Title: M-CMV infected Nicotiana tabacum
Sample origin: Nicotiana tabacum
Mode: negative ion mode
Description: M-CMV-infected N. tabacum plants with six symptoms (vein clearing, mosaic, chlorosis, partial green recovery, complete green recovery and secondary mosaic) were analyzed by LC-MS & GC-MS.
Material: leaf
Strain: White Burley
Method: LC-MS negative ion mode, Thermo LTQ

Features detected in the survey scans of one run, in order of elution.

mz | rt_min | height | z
130.1 | 5.63 | 1.3e3 | -
201.1 | 5.63 | 1.2e3 | -
952.9 | 5.64 | 3.9e3 | -
794.5 | 5.64 | 3.2e3 | -
727.8 | 5.64 | 3.2e3 | -
693.5 | 5.64 | 2.7e3 | -
801.5 | 5.64 | 2.4e3 | -
648.8 | 5.64 | 2.2e3 | -
363.5 | 5.64 | 2.0e3 | -
655.5 | 5.64 | 2.0e3 | -
723.0 | 5.64 | 1.8e3 | -
828.6 | 5.64 | 1.6e3 | -
731.7 | 5.64 | 4.7e3 | -
924.7 | 5.64 | 4.3e3 | -
443.5 | 5.64 | 3.4e3 | -
280.5 | 5.64 | 3.4e3 | -
801.8 | 5.64 | 3.2e3 | 1
692.7 | 5.64 | 2.9e3 | -
829.6 | 5.64 | 2.9e3 | -
868.6 | 5.64 | 2.8e3 | -
381.9 | 5.64 | 2.5e3 | -
88.1 | 5.64 | 2.5e3 | -
983.5 | 5.64 | 1.8e3 | -
903.7 | 5.64 | 1.8e3 | 1
944.3 | 5.64 | 1.6e3 | -
698.8 | 5.64 | 1.5e3 | -
696.7 | 5.64 | 1.3e3 | -
168.2 | 5.64 | 1.3e3 | -
451.6 | 5.64 | 9.8e2 | -
311.5 | 5.65 | 4.8e3 | -
263.4 | 5.65 | 4.0e3 | -
955.5 | 5.65 | 3.8e3 | -
942.7 | 5.65 | 3.0e3 | 1
856.6 | 5.65 | 2.2e3 | -
462.7 | 5.65 | 2.1e3 | -
809.2 | 5.65 | 2.1e3 | -
539.6 | 5.65 | 1.5e3 | -
981.2 | 5.65 | 1.5e3 | -
931.1 | 5.65 | 1.5e3 | -
139.1 | 5.65 | 1.3e3 | -
538.6 | 5.65 | 1.1e3 | -
307.5 | 5.66 | 4.8e3 | -
463.4 | 5.66 | 3.5e3 | -
400.1 | 5.66 | 2.6e3 | -
295.5 | 5.67 | 4.9e3 | -
291.3 | 5.67 | 2.8e3 | -
505.2 | 5.67 | 1.9e3 | -
663.7 | 5.67 | 1.6e3 | -
374.7 | 5.67 | 4.7e3 | -
647.8 | 5.67 | 4.3e3 | -
172.4 | 5.67 | 3.3e3 | -
553.6 | 5.67 | 2.8e3 | 1
729.8 | 5.67 | 2.2e3 | -
963.7 | 5.67 | 1.7e3 | -
214.4 | 5.67 | 1.7e3 | -
136.1 | 5.67 | 1.7e3 | -
421.4 | 5.67 | 1.4e3 | -
547.5 | 5.67 | 1.3e3 | -
188.2 | 5.67 | 1.2e3 | -
808.4 | 5.68 | 2.4e3 | -
730.8 | 5.68 | 2.3e3 | -
697.8 | 5.68 | 2.2e3 | -
392.6 | 5.68 | 1.9e3 | -
701.0 | 5.68 | 1.9e3 | -
478.7 | 5.68 | 7.8e2 | -
673.7 | 5.69 | 4.7e3 | -
313.6 | 5.69 | 4.5e3 | -
835.5 | 5.69 | 4.4e3 | 1
853.1 | 5.69 | 4.4e3 | -
595.4 | 5.69 | 4.2e3 | -
668.7 | 5.69 | 3.1e3 | -
479.8 | 5.69 | 2.0e3 | -
323.4 | 5.69 | 1.9e3 | -
981.6 | 5.69 | 1.5e3 | -
358.4 | 5.69 | 3.1e3 | -
433.1 | 5.69 | 2.4e3 | -
857.9 | 5.69 | 1.9e3 | -
969.6 | 5.69 | 1.6e3 | -
384.6 | 5.69 | 1.4e3 | -
895.7 | 5.69 | 1.3e3 | -
616.6 | 5.69 | 1.1e3 | -
962.8 | 5.69 | 1.1e3 | -
198.8 | 5.70 | 3.1e3 | -
795.4 | 5.70 | 3.0e3 | -
803.8 | 5.70 | 2.0e3 | -
294.4 | 5.70 | 1.8e3 | -
555.7 | 5.70 | 1.7e3 | -
494.6 | 5.70 | 1.5e3 | -
753.7 | 5.70 | 1.4e3 | -
667.9 | 5.71 | 4.1e3 | -
654.9 | 5.71 | 2.8e3 | -
679.2 | 5.71 | 2.7e3 | -
781.6 | 5.71 | 2.5e3 | -
766.8 | 5.71 | 2.3e3 | -
825.6 | 5.71 | 2.2e3 | -
356.2 | 5.71 | 2.2e3 | -
823.5 | 5.71 | 1.9e3 | -
393.6 | 5.71 | 1.8e3 | -
265.4 | 5.71 | 1.8e3 | -
851.5 | 5.71 | 1.5e3 | -
685.6 | 5.72 | 4.7e3 | 1
607.4 | 5.72 | 2.6e3 | -
809.6 | 5.72 | 1.8e3 | -
868.2 | 5.72 | 1.6e3 | -
755.6 | 5.72 | 1.4e3 | -
539.5 | 5.72 | 1.1e3 | -
966.0 | 5.72 | 1.0e3 | -
325.5 | 5.72 | 4.4e3 | 1
415.4 | 5.72 | 4.1e3 | -
655.6 | 5.72 | 3.5e3 | 1
926.6 | 5.72 | 3.5e3 | -
925.6 | 5.72 | 3.0e3 | -
863.4 | 5.72 | 2.8e3 | -
541.5 | 5.72 | 1.9e3 | -
426.7 | 5.72 | 1.7e3 | -
328.5 | 5.72 | 1.5e3 | -
890.6 | 5.72 | 1.4e3 | -
402.4 | 5.73 | 4.9e3 | -
515.4 | 5.73 | 4.8e3 | -
702.8 | 5.73 | 4.0e3 | -
813.7 | 5.73 | 3.5e3 | 1
796.6 | 5.73 | 3.3e3 | -
877.9 | 5.73 | 3.1e3 | -
930.7 | 5.73 | 2.1e3 | -
169.2 | 5.73 | 1.5e3 | -
877.3 | 5.74 | 3.6e3 | -
856.5 | 5.74 | 3.5e3 | -
150.2 | 5.74 | 3.4e3 | -
964.4 | 5.74 | 3.0e3 | -
480.6 | 5.74 | 2.6e3 | -
387.4 | 5.74 | 2.5e3 | -
189.2 | 5.74 | 2.4e3 | -
919.9 | 5.74 | 2.1e3 | -
691.5 | 5.74 | 1.4e3 | -
604.6 | 5.74 | 8.4e2 | -
911.4 | 5.75 | 3.2e3 | -
703.5 | 5.75 | 3.1e3 | -
264.4 | 5.75 | 3.0e3 | -
897.4 | 5.75 | 2.2e3 | -
408.4 | 5.75 | 1.8e3 | -
963.4 | 5.75 | 1.7e3 | -
235.2 | 5.75 | 1.4e3 | -
757.8 | 5.75 | 1.4e3 | -
857.4 | 5.75 | 3.3e3 | -
703.9 | 5.75 | 3.2e3 | 1
839.1 | 5.75 | 2.4e3 | -
676.9 | 5.75 | 2.4e3 | -
498.6 | 5.75 | 2.3e3 | -
438.6 | 5.75 | 2.1e3 | -
434.5 | 5.75 | 2.1e3 | -
422.8 | 5.75 | 2.1e3 | -
880.4 | 5.75 | 1.6e3 | -
927.6 | 5.75 | 1.3e3 | -
785.8 | 5.75 | 1.0e3 | -
862.2 | 5.76 | 3.6e3 | -
233.3 | 5.76 | 3.5e3 | -
683.7 | 5.76 | 2.2e3 | -
767.7 | 5.76 | 1.9e3 | -
308.6 | 5.76 | 1.8e3 | -
391.3 | 5.76 | 1.6e3 | -
590.6 | 5.76 | 1.6e3 | -
617.6 | 5.76 | 1.2e3 | -
983.5 | 5.76 | 1.2e3 | -
602.6 | 5.77 | 4.9e3 | 1
601.6 | 5.77 | 4.4e3 | -
994.0 | 5.77 | 4.3e3 | -
433.5 | 5.77 | 3.4e3 | -
643.8 | 5.77 | 2.5e3 | -
610.5 | 5.77 | 2.4e3 | -
410.6 | 5.77 | 2.1e3 | -
341.3 | 5.77 | 1.5e3 | -
971.6 | 5.77 | 1.3e3 | -
188.3 | 5.77 | 1.1e3 | -
730.9 | 5.77 | 4.5e3 | -
627.6 | 5.77 | 3.6e3 | -
916.5 | 5.77 | 2.9e3 | -
705.6 | 5.77 | 2.8e3 | -
914.6 | 5.77 | 2.0e3 | -
226.3 | 5.77 | 1.7e3 | -
715.6 | 5.77 | 1.6e3 | -
570.5 | 5.77 | 1.5e3 | -
913.4 | 5.77 | 1.5e3 | -
876.7 | 5.78 | 3.9e3 | -
381.2 | 5.78 | 3.2e3 | -
688.3 | 5.78 | 3.2e3 | -
901.9 | 5.78 | 3.2e3 | -
802.4 | 5.78 | 2.6e3 | -
155.1 | 5.78 | 2.1e3 | -
229.1 | 5.78 | 2.0e3 | -
931.5 | 5.78 | 2.0e3 | -
614.7 | 5.78 | 1.9e3 | -
538.5 | 5.78 | 1.9e3 | -
368.5 | 5.78 | 1.8e3 | -
139.1 | 5.78 | 1.3e3 | -
641.7 | 5.79 | 4.3e3 | -
854.5 | 5.79 | 3.6e3 | -
728.7 | 5.79 | 3.4e3 | -
800.7 | 5.79 | 2.9e3 | -
853.4 | 5.79 | 2.7e3 | -
367.4 | 5.79 | 2.7e3 | -
901.5 | 5.79 | 2.6e3 | -
689.5 | 5.79 | 2.3e3 | -
932.7 | 5.79 | 2.1e3 | -
539.4 | 5.79 | 2.0e3 | -
609.3 | 5.79 | 1.8e3 | -
265.3 | 5.79 | 1.8e3 | -
929.8 | 5.79 | 1.7e3 | -
551.6 | 5.79 | 1.6e3 | -
892.8 | 5.79 | 1.2e3 | -
797.6 | 5.79 | 1.1e3 | -
805.4 | 5.80 | 2.9e3 | -
742.8 | 5.80 | 2.5e3 | -
691.9 | 5.80 | 1.8e3 | -
516.3 | 5.80 | 1.8e3 | -
508.7 | 5.80 | 9.6e2 | -
710.7 | 5.80 | 2.6e3 | -
889.5 | 5.80 | 1.7e3 | -
811.6 | 5.81 | 4.3e3 | 1
398.1 | 5.81 | 3.4e3 | -
425.5 | 5.81 | 2.8e3 | -
478.5 | 5.81 | 2.7e3 | -
824.7 | 5.81 | 1.9e3 | -
841.4 | 5.81 | 1.9e3 | -
652.0 | 5.81 | 1.8e3 | -
506.4 | 5.81 | 1.7e3 | -
485.4 | 5.81 | 1.5e3 | -
587.6 | 5.81 | 1.5e3 | -
343.4 | 5.82 | 3.6e3 | -
134.2 | 5.82 | 3.4e3 | -
479.5 | 5.82 | 2.9e3 | -
392.6 | 5.82 | 2.1e3 | -
868.3 | 5.82 | 2.0e3 | -
505.5 | 5.82 | 1.6e3 | -
451.4 | 5.82 | 1.5e3 | -
657.7 | 5.82 | 1.5e3 | -
959.5 | 5.82 | 1.4e3 | -
554.8 | 5.82 | 1.4e3 | -
908.9 | 5.82 | 1.4e3 | -
432.7 | 5.82 | 1.1e3 | -
427.8 | 5.83 | 3.5e3 | -
419.5 | 5.83 | 3.3e3 | -
804.8 | 5.83 | 2.8e3 | -
864.3 | 5.83 | 2.2e3 | 1
387.2 | 5.83 | 2.1e3 | -
827.6 | 5.83 | 1.5e3 | -
931.1 | 5.83 | 1.4e3 | -
349.5 | 5.83 | 1.3e3 | -
726.5 | 5.83 | 1.1e3 | -
933.3 | 5.83 | 9.9e2 | -
635.0 | 5.83 | 4.5e3 | 1
172.3 | 5.83 | 2.2e3 | -
379.4 | 5.83 | 1.8e3 | -
553.5 | 5.83 | 1.7e3 | -
214.2 | 5.83 | 1.6e3 | -
935.5 | 5.83 | 1.6e3 | -
903.9 | 5.83 | 1.6e3 | -
487.7 | 5.83 | 1.3e3 | -
676.8 | 5.83 | 1.3e3 | -
898.3 | 5.83 | 1.0e3 | -
579.7 | 5.83 | 8.6e2 | -
251.4 | 5.83 | 8.6e2 | -
750.7 | 5.84 | 4.9e3 | -
355.1 | 5.84 | 4.5e3 | -
642.7 | 5.84 | 2.9e3 | -
474.6 | 5.84 | 2.5e3 | -
652.9 | 5.84 | 2.3e3 | -
743.7 | 5.84 | 1.8e3 | -
226.3 | 5.84 | 1.8e3 | -
415.1 | 5.84 | 1.4e3 | -
361.4 | 5.84 | 1.3e3 | -
782.8 | 5.84 | 1.2e3 | -
769.7 | 5.84 | 1.1e3 | -
384.4 | 5.85 | 4.8e3 | -
537.6 | 5.85 | 3.6e3 | -
389.1 | 5.85 | 3.6e3 | 1
232.1 | 5.85 | 2.0e3 | -
625.5 | 5.85 | 1.9e3 | -
823.5 | 5.85 | 1.9e3 | 1
590.7 | 5.85 | 1.7e3 | -
547.6 | 5.85 | 1.7e3 | -
394.3 | 5.85 | 1.6e3 | -
954.3 | 5.85 | 1.6e3 | -
739.6 | 5.85 | 1.5e3 | -
449.6 | 5.85 | 1.4e3 | -
170.2 | 5.85 | 1.4e3 | -
215.2 | 5.85 | 1.3e3 | -
497.5 | 5.85 | 1.2e3 | -
463.5 | 5.85 | 1.2e3 | -
863.4 | 5.86 | 3.9e3 | -
867.8 | 5.86 | 2.9e3 | -
386.1 | 5.86 | 2.9e3 | -
465.5 | 5.86 | 2.8e3 | -
682.8 | 5.86 | 2.6e3 | -
507.4 | 5.86 | 2.2e3 | -
341.5 | 5.86 | 2.1e3 | -
707.7 | 5.86 | 1.8e3 | -
698.7 | 5.86 | 1.6e3 | -
806.9 | 5.86 | 1.6e3 | -
607.6 | 5.86 | 1.5e3 | -
541.6 | 5.86 | 1.4e3 | -
963.8 | 5.86 | 1.3e3 | -
377.3 | 5.86 | 1.3e3 | -
717.0 | 5.86 | 4.5e3 | -
702.7 | 5.86 | 3.5e3 | -
724.7 | 5.86 | 2.2e3 | -
727.6 | 5.86 | 1.6e3 | -
323.4 | 5.86 | 1.5e3 | -
882.4 | 5.86 | 1.5e3 | -
435.5 | 5.86 | 1.4e3 | -
267.3 | 5.86 | 1.2e3 | -
139.1 | 5.86 | 1.1e3 | -
370.7 | 5.87 | 2.6e3 | -
88.3 | 5.87 | 2.6e3 | -
144.2 | 5.87 | 1.9e3 | -
894.0 | 5.87 | 1.9e3 | -
942.1 | 5.87 | 1.7e3 | -
421.5 | 5.87 | 1.6e3 | -
691.3 | 5.87 | 1.5e3 | -
888.9 | 5.87 | 1.5e3 | -
291.4 | 5.87 | 1.4e3 | -
585.6 | 5.87 | 1.2e3 | -
850.7 | 5.87 | 1.0e3 | -
369.4 | 5.88 | 3.6e3 | -
545.6 | 5.88 | 1.9e3 | -
243.1 | 5.88 | 1.9e3 | -
753.5 | 5.88 | 1.5e3 | -
190.3 | 5.88 | 1.4e3 | -
744.8 | 5.88 | 1.4e3 | -
966.2 | 5.88 | 1.3e3 | -
703.6 | 5.89 | 2.1e3 | 1
913.3 | 5.89 | 2.0e3 | -
801.6 | 5.89 | 1.5e3 | -
989.8 | 5.89 | 1.5e3 | -
825.9 | 5.89 | 1.2e3 | -
328.6 | 5.89 | 3.4e3 | -
678.9 | 5.89 | 3.1e3 | 1
399.9 | 5.89 | 2.5e3 | -
609.5 | 5.89 | 2.2e3 | -
326.5 | 5.89 | 1.7e3 | -
499.6 | 5.89 | 1.6e3 | -
708.8 | 5.89 | 1.6e3 | -
270.4 | 5.89 | 1.3e3 | -
160.2 | 5.89 | 1.3e3 | -
942.9 | 5.90 | 2.5e3 | -
830.1 | 5.90 | 2.3e3 | -
822.5 | 5.90 | 2.1e3 | -
563.6 | 5.90 | 2.1e3 | -
854.8 | 5.90 | 2.1e3 | -
228.6 | 5.90 | 1.8e3 | -
684.8 | 5.90 | 1.4e3 | -
771.6 | 5.90 | 1.1e3 | -
221.3 | 5.90 | 1.0e3 | -
209.3 | 5.90 | 9.5e2 | -
953.6 | 5.91 | 2.2e3 | -
692.7 | 5.91 | 1.9e3 | -
521.7 | 5.91 | 1.7e3 | 1
836.7 | 5.91 | 1.6e3 | -
295.4 | 5.91 | 1.6e3 | -
371.5 | 5.91 | 1.5e3 | -
385.5 | 5.91 | 1.3e3 | -
453.6 | 5.91 | 1.3e3 | -
535.6 | 5.91 | 1.2e3 | -
611.7 | 5.91 | 1.2e3 | -
825.5 | 5.91 | 1.1e3 | -
862.2 | 5.92 | 4.5e3 | -
673.7 | 5.92 | 3.9e3 | -
351.4 | 5.92 | 1.0e3 | -
111.3 | 5.92 | 4.5e3 | -
278.6 | 5.92 | 2.7e3 | -
495.5 | 5.92 | 2.5e3 | -
569.4 | 5.92 | 2.2e3 | -
100.1 | 5.92 | 2.2e3 | -
607.6 | 5.92 | 1.8e3 | -
957.0 | 5.92 | 1.8e3 | -
415.3 | 5.92 | 1.8e3 | -
340.7 | 5.92 | 1.7e3 | -
797.8 | 5.92 | 1.1e3 | -
233.3 | 5.92 | 1.1e3 | -
128.1 | 5.92 | 1.1e3 | -
945.6 | 5.92 | 9.9e2 | -
627.6 | 5.92 | 9.4e2 | -
353.8 | 5.93 | 4.9e3 | -
437.5 | 5.93 | 4.2e3 | -
397.9 | 5.93 | 4.2e3 | -
280.4 | 5.93 | 3.9e3 | -
94.9 | 5.93 | 3.4e3 | -
842.5 | 5.93 | 3.0e3 | -
494.5 | 5.93 | 2.7e3 | -
381.5 | 5.93 | 2.6e3 | 1
540.8 | 5.93 | 2.4e3 | -
637.0 | 5.93 | 2.3e3 | -
555.6 | 5.93 | 2.3e3 | -
903.0 | 5.93 | 2.2e3 | -
808.5 | 5.93 | 2.2e3 | -
683.6 | 5.93 | 1.8e3 | -
901.7 | 5.93 | 1.7e3 | -
755.7 | 5.93 | 1.6e3 | -
265.3 | 5.93 | 1.4e3 | -
529.6 | 5.93 | 1.3e3 | -
174.1 | 5.93 | 1.2e3 | -
